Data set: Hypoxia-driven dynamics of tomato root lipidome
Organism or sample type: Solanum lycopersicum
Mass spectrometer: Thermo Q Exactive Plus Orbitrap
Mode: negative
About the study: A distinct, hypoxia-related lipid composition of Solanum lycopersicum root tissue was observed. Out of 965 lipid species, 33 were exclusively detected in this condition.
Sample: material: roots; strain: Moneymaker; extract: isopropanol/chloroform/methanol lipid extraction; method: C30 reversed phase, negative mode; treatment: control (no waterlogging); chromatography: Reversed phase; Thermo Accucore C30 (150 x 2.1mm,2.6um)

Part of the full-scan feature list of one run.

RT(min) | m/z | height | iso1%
0.80 | 115.915 | 1.2e5 | -
0.80 | 216.853 | 1.2e5 | -
0.80 | 112.998 | 5.3e4 | -
0.82 | 163.839 | 5.0e5 | -
0.82 | 165.836 | 5.0e5 | -
0.82 | 165.893 | 3.9e5 | -
0.82 | 181.889 | 2.7e5 | -
0.82 | 116.887 | 6.4e4 | -
0.85 | 135.894 | 5.5e5 | -
0.85 | 183.897 | 3.4e5 | -
0.85 | 173.868 | 2.9e5 | -
0.85 | 137.891 | 2.0e5 | -
0.85 | 129.878 | 1.7e5 | -
0.85 | 175.865 | 1.4e5 | -
0.87 | 157.050 | 6.3e5 | -
0.87 | 160.914 | 5.4e5 | -
0.87 | 417.062 | 5.3e5 | -
0.87 | 218.874 | 5.0e5 | -
0.87 | 286.862 | 5.0e5 | -
0.87 | 332.922 | 4.8e5 | -
0.87 | 298.888 | 4.4e5 | -
0.87 | 355.103 | 4.3e5 | -
0.87 | 132.867 | 4.2e5 | -
0.87 | 240.028 | 4.2e5 | -
0.87 | 282.114 | 4.1e5 | -
0.87 | 256.903 | 3.9e5 | -
0.87 | 162.912 | 3.5e5 | -
0.87 | 186.918 | 3.4e5 | -
0.87 | 385.115 | 3.4e5 | -
0.87 | 374.907 | 3.3e5 | -
0.87 | 111.007 | 3.1e5 | -
0.87 | 154.880 | 3.0e5 | -
0.87 | 228.993 | 2.9e5 | -
0.87 | 380.852 | 2.8e5 | -
0.87 | 213.015 | 2.6e5 | -
0.87 | 236.845 | 2.6e5 | -
0.87 | 449.146 | 2.5e5 | -
0.87 | 139.006 | 2.3e5 | -
0.87 | 134.864 | 2.3e5 | -
0.87 | 127.037 | 2.2e5 | -
0.87 | 145.013 | 2.2e5 | -
0.87 | 400.910 | 2.1e5 | -
0.87 | 124.893 | 1.8e5 | -
0.87 | 295.025 | 1.6e5 | -
0.87 | 435.188 | 1.5e5 | -
0.87 | 323.164 | 1.4e5 | -
0.87 | 565.193 | 1.4e5 | -
0.87 | 242.025 | 1.3e5 | -
0.87 | 115.002 | 1.1e5 | -
0.87 | 461.163 | 1.1e5 | -
0.87 | 399.124 | 1.1e5 | -
0.87 | 304.065 | 1.0e5 | -
0.87 | 155.034 | 6.9e4 | -
0.90 | 322.893 | 6.4e5 | -
0.90 | 172.940 | 6.0e5 | -
0.90 | 191.019 | 5.9e5 | -
0.90 | 327.122 | 5.5e5 | -
0.90 | 220.871 | 5.5e5 | -
0.90 | 244.877 | 4.9e5 | -
0.90 | 312.865 | 4.6e5 | -
0.90 | 358.083 | 4.6e5 | -
0.90 | 112.988 | 4.6e5 | -
0.90 | 374.125 | 4.5e5 | 25
0.90 | 358.130 | 4.5e5 | -
0.90 | 348.054 | 4.5e5 | -
0.90 | 120.926 | 4.3e5 | -
0.90 | 314.862 | 4.3e5 | -
0.90 | 210.842 | 4.2e5 | -
0.90 | 112.945 | 4.0e5 | -
0.90 | 321.146 | 4.0e5 | -
0.90 | 213.963 | 3.8e5 | -
0.90 | 308.916 | 3.5e5 | -
0.90 | 246.874 | 3.4e5 | -
0.90 | 407.157 | 3.3e5 | -
0.90 | 397.127 | 3.3e5 | -
0.90 | 447.188 | 3.1e5 | -
0.90 | 469.193 | 3.1e5 | -
0.90 | 304.833 | 3.0e5 | -
0.90 | 302.836 | 3.0e5 | -
0.90 | 403.140 | 3.0e5 | -
0.90 | 437.158 | 2.9e5 | -
0.90 | 391.081 | 2.9e5 | -
0.90 | 299.091 | 2.9e5 | -
0.90 | 365.137 | 2.7e5 | -
0.90 | 119.946 | 2.7e5 | -
0.90 | 261.134 | 2.7e5 | -
0.90 | 459.164 | 2.6e5 | -
0.90 | 350.098 | 2.6e5 | -
0.90 | 112.988 | 2.6e5 | -
0.90 | 369.132 | 2.6e5 | -
0.90 | 324.890 | 2.4e5 | -
0.90 | 390.881 | 2.3e5 | -
0.90 | 378.112 | 2.3e5 | -
0.90 | 431.193 | 2.3e5 | -
0.90 | 234.848 | 2.2e5 | -
0.90 | 439.117 | 2.2e5 | -
0.90 | 559.217 | 2.2e5 | -
0.90 | 338.867 | 2.1e5 | -
0.90 | 371.138 | 2.0e5 | -
0.90 | 129.975 | 2.0e5 | -
0.90 | 394.107 | 1.9e5 | -
0.90 | 421.163 | 1.9e5 | -
0.90 | 327.112 | 1.8e5 | -
0.90 | 270.880 | 1.8e5 | -
0.90 | 350.051 | 1.7e5 | -
0.90 | 291.136 | 1.7e5 | -
0.90 | 152.995 | 1.7e5 | -
0.90 | 381.132 | 1.7e5 | -
0.90 | 659.217 | 1.7e5 | -
0.90 | 112.979 | 1.6e5 | -
0.90 | 312.095 | 1.6e5 | -
0.90 | 333.193 | 1.5e5 | -
0.90 | 136.862 | 1.5e5 | -
0.90 | 348.896 | 1.5e5 | -
0.90 | 335.162 | 1.4e5 | -
0.90 | 318.090 | 1.4e5 | -
0.90 | 198.040 | 1.4e5 | -
0.90 | 425.159 | 1.3e5 | -
0.90 | 361.106 | 1.3e5 | -
0.90 | 262.109 | 1.2e5 | -
0.90 | 296.082 | 1.2e5 | -
0.90 | 265.120 | 1.2e5 | -
0.90 | 357.122 | 1.2e5 | -
0.90 | 463.182 | 1.1e5 | -
0.90 | 453.153 | 1.1e5 | -
0.90 | 449.203 | 1.1e5 | -
0.90 | 301.120 | 1.0e5 | -
0.90 | 237.025 | 9.8e4 | -
0.93 | 186.113 | 4.7e5 | -
0.93 | 131.034 | 3.3e5 | -
0.93 | 309.120 | 2.4e5 | -
0.93 | 280.909 | 2.2e5 | -
0.93 | 172.024 | 2.1e5 | -
0.93 | 379.162 | 1.8e5 | -
0.93 | 251.885 | 1.8e5 | -
0.93 | 255.090 | 9.8e4 | -
0.95 | 249.062 | 2.7e5 | -
0.95 | 248.093 | 2.7e5 | -
0.95 | 355.112 | 2.7e5 | -
0.95 | 410.076 | 2.1e5 | -
0.95 | 232.082 | 1.7e5 | -
0.95 | 623.240 | 1.7e5 | -
0.95 | 164.034 | 1.5e5 | -
0.95 | 187.061 | 1.4e5 | -
0.95 | 439.174 | 1.2e5 | -
0.95 | 137.034 | 1.2e5 | -
0.95 | 185.894 | 1.1e5 | -
0.95 | 199.061 | 1.1e5 | -
0.98 | 268.060 | 5.9e5 | -
0.98 | 147.065 | 4.9e5 | -
0.98 | 177.019 | 3.7e5 | -
0.98 | 261.914 | 3.4e5 | -
0.98 | 189.076 | 3.3e5 | -
0.98 | 201.076 | 3.2e5 | -
0.98 | 278.088 | 2.7e5 | -
0.98 | 167.034 | 2.7e5 | -
0.98 | 301.072 | 2.7e5 | -
0.98 | 181.050 | 2.6e5 | -
0.98 | 231.087 | 2.6e5 | -
0.98 | 260.917 | 2.5e5 | -
0.98 | 193.050 | 2.3e5 | -
0.98 | 313.128 | 2.1e5 | -
0.98 | 196.025 | 2.1e5 | -
0.98 | 245.103 | 1.8e5 | -
0.98 | 254.140 | 1.7e5 | -
0.98 | 235.061 | 1.3e5 | -
0.98 | 279.101 | 1.1e5 | -
0.98 | 211.061 | 9.0e4 | -
0.98 | 387.203 | 8.6e4 | -
1.01 | 175.097 | 6.5e5 | -
1.01 | 269.140 | 6.1e5 | -
1.01 | 227.071 | 6.1e5 | -
1.01 | 217.108 | 6.1e5 | -
1.01 | 285.135 | 6.0e5 | -
1.01 | 247.136 | 5.8e5 | -
1.01 | 130.943 | 5.5e5 | -
1.01 | 177.055 | 5.4e5 | -
1.01 | 215.092 | 5.4e5 | -
1.01 | 257.103 | 5.1e5 | -
1.01 | 213.113 | 5.0e5 | -
1.01 | 115.020 | 4.8e5 | -
1.01 | 205.014 | 4.6e5 | -
1.01 | 117.054 | 4.5e5 | -
1.01 | 243.124 | 4.3e5 | -
1.01 | 315.146 | 4.3e5 | -
1.01 | 225.113 | 4.0e5 | -
1.01 | 238.072 | 3.9e5 | -
1.01 | 179.028 | 3.8e5 | -
1.01 | 569.245 | 3.7e5 | -
1.01 | 497.225 | 3.6e5 | -
1.01 | 204.017 | 3.6e5 | -
1.01 | 117.018 | 3.6e5 | -
1.01 | 513.120 | 3.4e5 | -
1.01 | 178.044 | 3.3e5 | -
1.01 | 214.145 | 3.2e5 | -
1.01 | 239.105 | 3.0e5 | -
1.01 | 611.256 | 2.9e5 | -
1.01 | 229.108 | 2.9e5 | -
1.01 | 161.025 | 2.8e5 | -
1.01 | 143.070 | 2.8e5 | -
1.01 | 155.070 | 2.8e5 | -
1.01 | 165.055 | 2.8e5 | -
1.01 | 209.045 | 2.7e5 | -
1.01 | 341.197 | 2.7e5 | -
1.01 | 287.002 | 2.7e5 | -
1.01 | 289.145 | 2.7e5 | -
1.01 | 207.066 | 2.6e5 | -
1.01 | 213.077 | 2.6e5 | -
1.01 | 253.108 | 2.6e5 | -
1.01 | 625.272 | 2.5e5 | -
1.01 | 793.439 | 2.5e5 | -
1.01 | 431.229 | 2.4e5 | -
1.01 | 203.092 | 2.3e5 | -
1.01 | 161.081 | 2.2e5 | -
1.01 | 271.119 | 2.2e5 | -
1.01 | 231.124 | 2.2e5 | -
1.01 | 273.135 | 2.2e5 | -
1.01 | 149.023 | 2.2e5 | -
1.01 | 241.108 | 2.0e5 | -
1.01 | 259.119 | 2.0e5 | -
1.01 | 311.150 | 1.9e5 | -
1.01 | 179.034 | 1.9e5 | -
1.01 | 259.065 | 1.9e5 | -
1.01 | 183.066 | 1.9e5 | -
1.01 | 243.087 | 1.9e5 | -
1.01 | 163.039 | 1.8e5 | -
1.01 | 209.081 | 1.8e5 | -
1.01 | 154.014 | 1.8e5 | -
1.01 | 162.019 | 1.8e5 | -
1.01 | 181.025 | 1.7e5 | -
1.01 | 267.124 | 1.6e5 | -
1.01 | 289.130 | 1.6e5 | -
1.01 | 165.018 | 1.6e5 | -
1.01 | 283.119 | 1.5e5 | -
1.01 | 136.039 | 1.5e5 | -
1.01 | 247.119 | 1.5e5 | -
1.01 | 219.124 | 1.5e5 | -
1.01 | 261.098 | 1.5e5 | -
1.01 | 127.075 | 1.4e5 | -
1.01 | 347.171 | 1.4e5 | -
1.01 | 364.177 | 1.4e5 | -
1.01 | 214.108 | 1.4e5 | -
1.01 | 218.030 | 1.3e5 | -
1.01 | 275.150 | 1.3e5 | -
1.01 | 403.198 | 1.3e5 | -
1.01 | 351.123 | 1.3e5 | -
1.01 | 393.178 | 1.3e5 | -
1.01 | 257.082 | 1.3e5 | -
1.01 | 521.124 | 1.3e5 | -
1.01 | 289.166 | 1.2e5 | -
1.01 | 401.182 | 1.1e5 | -
1.01 | 343.140 | 1.1e5 | -
1.01 | 127.039 | 1.1e5 | -
1.01 | 411.160 | 1.0e5 | -
1.01 | 291.145 | 1.0e5 | -
1.01 | 113.059 | 9.9e4 | -
1.01 | 373.187 | 9.5e4 | -
1.01 | 169.050 | 9.4e4 | -
1.01 | 371.208 | 9.0e4 | -
1.03 | 317.161 | 6.3e5 | 19
1.03 | 297.171 | 5.5e5 | -
1.03 | 197.081 | 5.4e5 | -
1.03 | 347.060 | 5.2e5 | -
1.03 | 327.218 | 5.1e5 | -
1.03 | 331.123 | 4.9e5 | -
1.03 | 157.086 | 4.4e5 | -
1.03 | 493.230 | 4.4e5 | -
1.03 | 283.155 | 4.3e5 | -
1.03 | 346.203 | 3.9e5 | 31
1.03 | 231.160 | 3.9e5 | -
1.03 | 305.118 | 3.8e5 | -
1.03 | 583.261 | 3.6e5 | 29
1.03 | 257.140 | 3.5e5 | -
1.03 | 181.086 | 3.2e5 | -
1.03 | 167.107 | 3.2e5 | -
1.03 | 195.066 | 3.1e5 | -
1.03 | 135.044 | 3.0e5 | -
1.03 | 245.139 | 2.7e5 | -
1.03 | 479.214 | 2.6e5 | -
1.03 | 323.187 | 2.4e5 | -
1.03 | 271.155 | 2.4e5 | -
1.03 | 327.182 | 2.4e5 | -
1.03 | 225.056 | 2.3e5 | -
1.03 | 195.102 | 2.2e5 | -
1.03 | 285.171 | 1.9e5 | -
1.03 | 103.039 | 1.9e5 | -
1.03 | 301.130 | 1.8e5 | -
1.03 | 341.161 | 1.8e5 | -
1.03 | 165.030 | 1.7e5 | -
1.03 | 321.171 | 1.6e5 | -
1.03 | 171.946 | 1.6e5 | -
1.03 | 168.029 | 1.5e5 | -
1.03 | 467.215 | 1.5e5 | -
1.03 | 197.118 | 1.4e5 | -
1.03 | 122.023 | 1.4e5 | -
1.03 | 323.151 | 1.4e5 | -
1.03 | 236.093 | 1.4e5 | -
1.03 | 299.187 | 1.3e5 | -
1.03 | 313.202 | 1.2e5 | -
1.03 | 273.098 | 1.2e5 | -
1.03 | 353.161 | 1.1e5 | -
1.03 | 387.166 | 1.1e5 | -
1.03 | 301.202 | 1.0e5 | -
1.03 | 337.166 | 9.5e4 | -
1.03 | 105.018 | 8.5e4 | -
1.03 | 233.103 | 7.5e4 | -
1.06 | 483.245 | 6.0e5 | -
1.06 | 271.028 | 5.2e5 | -
1.06 | 229.144 | 5.0e5 | -
1.06 | 316.026 | 4.3e5 | -
1.06 | 146.922 | 4.2e5 | -
1.06 | 183.102 | 4.0e5 | -
1.06 | 185.118 | 3.5e5 | -
1.06 | 303.145 | 2.2e5 | -
1.06 | 251.017 | 2.2e5 | -
1.06 | 232.044 | 2.1e5 | -
1.06 | 135.029 | 1.7e5 | -
1.06 | 125.096 | 1.6e5 | -
1.06 | 153.091 | 1.5e5 | -
1.06 | 265.145 | 1.4e5 | -
1.06 | 128.034 | 1.3e5 | -
1.06 | 242.148 | 1.2e5 | -
1.06 | 412.967 | 9.1e4 | -
1.09 | 329.234 | 6.2e5 | -
1.09 | 152.034 | 3.7e5 | -
1.09 | 199.133 | 3.7e5 | -
1.09 | 311.187 | 2.6e5 | -
1.09 | 150.001 | 2.6e5 | -
1.09 | 217.144 | 1.7e5 | -
1.09 | 159.938 | 1.6e5 | -
1.09 | 272.036 | 1.6e5 | -
1.09 | 329.086 | 1.1e5 | -
1.09 | 319.176 | 9.6e4 | -
1.12 | 421.208 | 3.7e5 | -
1.12 | 165.978 | 3.1e5 | -
1.12 | 158.968 | 1.0e5 | -
1.12 | 351.218 | 5.8e4 | -
1.14 | 345.156 | 5.8e5 | -
1.14 | 381.153 | 3.8e5 | -
1.14 | 315.182 | 2.9e5 | -
1.14 | 213.149 | 2.6e5 | -
1.14 | 209.154 | 2.5e5 | -
1.14 | 269.176 | 2.3e5 | -
1.14 | 413.143 | 2.2e5 | -
1.14 | 166.050 | 1.6e5 | -
1.14 | 423.164 | 1.4e5 | -
1.14 | 288.154 | 1.3e5 | -
1.14 | 159.039 | 9.7e4 | -
1.14 | 340.213 | 9.5e4 | -
1.17 | 392.094 | 5.6e5 | -
1.17 | 255.160 | 5.5e5 | -
1.17 | 296.151 | 5.0e5 | -
1.17 | 243.160 | 4.7e5 | -
1.17 | 207.139 | 4.7e5 | -
1.17 | 257.176 | 4.3e5 | -
1.17 | 325.166 | 4.3e5 | -
1.17 | 211.133 | 2.9e5 | -
1.17 | 343.213 | 2.9e5 | -
1.17 | 225.149 | 2.7e5 | -
1.17 | 318.192 | 2.2e5 | -
1.17 | 367.086 | 2.2e5 | -
1.17 | 442.104 | 2.1e5 | -
1.17 | 287.223 | 2.0e5 | -
1.17 | 224.092 | 2.0e5 | -
1.17 | 101.059 | 1.9e5 | -
1.17 | 305.176 | 1.8e5 | -
1.17 | 285.207 | 1.7e5 | -
1.17 | 283.192 | 1.6e5 | -
1.17 | 177.091 | 1.5e5 | -
1.17 | 357.228 | 1.4e5 | -
1.17 | 552.076 | 1.4e5 | -
1.17 | 180.066 | 1.2e5 | -
1.17 | 495.287 | 1.2e5 | -
1.17 | 239.165 | 1.1e5 | -
1.17 | 337.203 | 1.0e5 | -
1.17 | 355.213 | 9.9e4 | -
1.17 | 410.143 | 8.6e4 | -
1.19 | 194.082 | 5.7e5 | -
1.19 | 660.343 | 5.6e5 | -
1.19 | 146.922 | 5.5e5 | -
1.19 | 195.138 | 5.4e5 | -
1.19 | 295.155 | 5.2e5 | 14
1.19 | 201.149 | 4.8e5 | -
1.19 | 249.149 | 3.7e5 | -
1.19 | 242.082 | 3.5e5 | -
1.19 | 313.239 | 2.6e5 | -
1.19 | 174.828 | 2.3e5 | -
1.19 | 361.133 | 2.1e5 | -
1.19 | 281.176 | 2.0e5 | -
1.19 | 428.070 | 1.9e5 | -
1.19 | 397.148 | 1.9e5 | -
1.19 | 271.192 | 1.9e5 | -
1.19 | 307.192 | 1.5e5 | -
1.19 | 215.165 | 1.4e5 | -
1.19 | 182.988 | 1.2e5 | -
1.19 | 144.927 | 1.2e5 | -
1.19 | 303.137 | 1.1e5 | -
1.19 | 284.159 | 1.0e5 | -
1.19 | 367.212 | 8.6e4 | -
1.19 | 176.825 | 8.4e4 | -
